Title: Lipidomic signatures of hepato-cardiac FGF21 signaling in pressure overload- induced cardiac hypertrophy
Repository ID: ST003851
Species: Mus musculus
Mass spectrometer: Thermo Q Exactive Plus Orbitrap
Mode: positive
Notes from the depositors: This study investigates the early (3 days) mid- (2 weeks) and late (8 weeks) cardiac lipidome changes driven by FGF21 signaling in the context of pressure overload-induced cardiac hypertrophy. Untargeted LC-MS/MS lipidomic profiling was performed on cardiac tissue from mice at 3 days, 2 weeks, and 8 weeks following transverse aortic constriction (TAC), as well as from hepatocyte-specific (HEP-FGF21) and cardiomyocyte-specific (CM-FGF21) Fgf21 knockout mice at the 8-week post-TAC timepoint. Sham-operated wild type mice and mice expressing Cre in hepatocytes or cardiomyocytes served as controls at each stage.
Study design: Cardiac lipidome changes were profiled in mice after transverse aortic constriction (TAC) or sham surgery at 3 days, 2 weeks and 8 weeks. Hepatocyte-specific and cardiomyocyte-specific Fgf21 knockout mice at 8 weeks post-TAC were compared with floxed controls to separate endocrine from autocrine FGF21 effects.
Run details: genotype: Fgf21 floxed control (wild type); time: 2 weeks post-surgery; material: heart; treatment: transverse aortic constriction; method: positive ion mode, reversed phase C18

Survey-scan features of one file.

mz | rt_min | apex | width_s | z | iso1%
265.015 | 0.61 | 1.1e6 | 8 | - | -
467.347 | 0.61 | 1.1e6 | 6 | - | -
188.076 | 0.61 | 7.9e5 | 8 | - | -
303.077 | 0.61 | 6.4e5 | 8 | - | -
286.237 | 0.61 | 6.0e5 | 10 | - | -
169.046 | 0.61 | 6.0e5 | 8 | - | -
180.138 | 0.61 | 5.9e5 | 8 | - | -
332.242 | 0.61 | 5.6e5 | 10 | - | -
156.149 | 0.61 | 5.0e5 | 12 | - | -
223.989 | 0.61 | 4.5e5 | 12 | - | -
330.227 | 0.61 | 4.3e5 | 10 | - | -
222.148 | 0.61 | 3.6e5 | 8 | - | -
157.133 | 0.61 | 3.3e5 | 10 | - | -
211.092 | 0.61 | 3.3e5 | 8 | - | -
302.232 | 0.61 | 3.3e5 | 10 | - | -
155.030 | 0.61 | 3.0e5 | 8 | - | -
182.190 | 0.61 | 2.8e5 | 14 | - | -
300.216 | 0.61 | 2.5e5 | 10 | - | -
230.123 | 0.61 | 2.3e5 | 8 | - | -
159.086 | 0.61 | 2.2e5 | 8 | - | -
344.242 | 0.61 | 2.1e5 | 10 | - | -
183.098 | 0.61 | 2.0e5 | 8 | - | -
356.242 | 0.61 | 2.0e5 | 12 | - | -
200.113 | 0.61 | 1.9e5 | 8 | - | -
212.164 | 0.61 | 1.8e5 | 7 | - | -
162.128 | 0.61 | 1.8e5 | 10 | - | -
211.133 | 0.61 | 1.7e5 | 12 | - | -
167.107 | 0.61 | 1.4e5 | 16 | - | -
300.180 | 0.61 | 1.3e5 | 7 | - | -
346.258 | 0.61 | 1.2e5 | 23 | - | -
237.148 | 0.61 | 1.1e5 | 14 | - | -
155.106 | 0.61 | 1.0e5 | 7 | - | -
314.232 | 0.64 | 2.1e6 | 6 | - | -
358.258 | 0.64 | 8.0e5 | 8 | - | -
241.999 | 0.64 | 7.2e5 | 8 | - | -
540.362 | 0.64 | 5.2e5 | 10 | - | -
226.180 | 0.64 | 4.1e5 | 12 | - | -
810.041 | 0.64 | 3.0e5 | 8 | 2 | 51
540.697 | 0.64 | 2.3e5 | 8 | - | -
195.138 | 0.64 | 1.8e5 | 14 | - | -
358.222 | 0.64 | 1.7e5 | 18 | - | -
338.253 | 0.64 | 1.6e5 | 14 | - | -
370.258 | 0.64 | 1.4e5 | 16 | - | -
372.274 | 0.64 | 1.4e5 | 16 | - | -
382.258 | 0.64 | 1.2e5 | 8 | - | -
375.010 | 0.64 | 1.2e5 | 8 | - | -
425.951 | 0.64 | 1.1e5 | 8 | - | -
267.159 | 0.64 | 9.1e4 | 18 | - | -
389.253 | 0.67 | 1.7e6 | 10 | - | -
228.195 | 0.67 | 1.5e6 | 8 | - | -
360.274 | 0.67 | 1.1e6 | 8 | - | -
384.274 | 0.67 | 7.8e5 | 8 | - | -
329.005 | 0.67 | 1.8e5 | 16 | - | -
423.954 | 0.67 | 1.4e5 | 10 | - | -
237.184 | 0.67 | 1.2e5 | 8 | - | -
166.123 | 0.67 | 9.7e4 | 12 | - | -
314.268 | 0.67 | 9.5e4 | 17 | - | -
430.316 | 0.67 | 9.0e4 | 19 | - | -
386.289 | 0.71 | 1.8e6 | 8 | - | -
495.342 | 0.71 | 8.8e5 | 10 | - | -
362.268 | 0.71 | 8.7e5 | 8 | - | -
330.263 | 0.71 | 4.2e5 | 16 | - | -
171.138 | 0.71 | 2.5e5 | 6 | - | -
314.196 | 0.71 | 2.4e5 | 14 | - | -
410.289 | 0.71 | 2.4e5 | 8 | - | -
362.304 | 0.71 | 1.6e5 | 12 | - | -
374.289 | 0.71 | 1.0e5 | 18 | - | -
406.243 | 0.71 | 9.9e4 | 10 | - | -
328.284 | 0.71 | 8.8e4 | 14 | - | -
213.215 | 0.71 | 8.0e4 | 70 | - | -
483.646 | 0.74 | 1.8e6 | 6 | 3 | 89
356.279 | 0.74 | 3.6e5 | 8 | - | -
634.755 | 0.74 | 3.1e5 | 6 | - | -
476.319 | 0.74 | 1.8e5 | 10 | - | -
635.090 | 0.74 | 1.4e5 | 8 | - | -
424.956 | 0.74 | 1.3e5 | 8 | - | -
362.289 | 0.74 | 1.1e5 | 15 | - | -
198.185 | 0.74 | 9.8e4 | 22 | - | -
430.278 | 0.74 | 9.1e4 | 17 | - | -
446.310 | 0.74 | 8.5e4 | 32 | - | -
348.325 | 0.78 | 1.1e6 | 8 | 1 | 27
438.321 | 0.78 | 7.2e5 | 8 | - | -
474.286 | 0.78 | 2.4e5 | 17 | - | -
316.284 | 0.78 | 1.3e5 | 12 | - | -
404.315 | 0.78 | 8.3e4 | 8 | - | -
244.263 | 0.81 | 4.7e5 | 8 | - | -
400.269 | 0.81 | 3.2e5 | 8 | - | -
214.253 | 0.81 | 2.6e5 | 6 | - | -
297.242 | 0.81 | 1.1e5 | 23 | - | -
272.258 | 0.85 | 1.4e6 | 8 | - | -
358.294 | 0.85 | 1.1e6 | 8 | - | -
542.324 | 0.85 | 9.6e5 | 6 | - | -
408.346 | 0.85 | 8.3e5 | 6 | - | -
163.075 | 0.85 | 7.6e5 | 8 | - | -
388.211 | 0.85 | 7.1e5 | 8 | - | -
321.242 | 0.85 | 5.5e5 | 8 | - | -
420.310 | 0.85 | 5.1e5 | 8 | - | -
416.336 | 0.85 | 5.0e5 | 8 | - | -
230.247 | 0.85 | 4.1e5 | 8 | - | -
382.295 | 0.85 | 3.4e5 | 10 | - | -
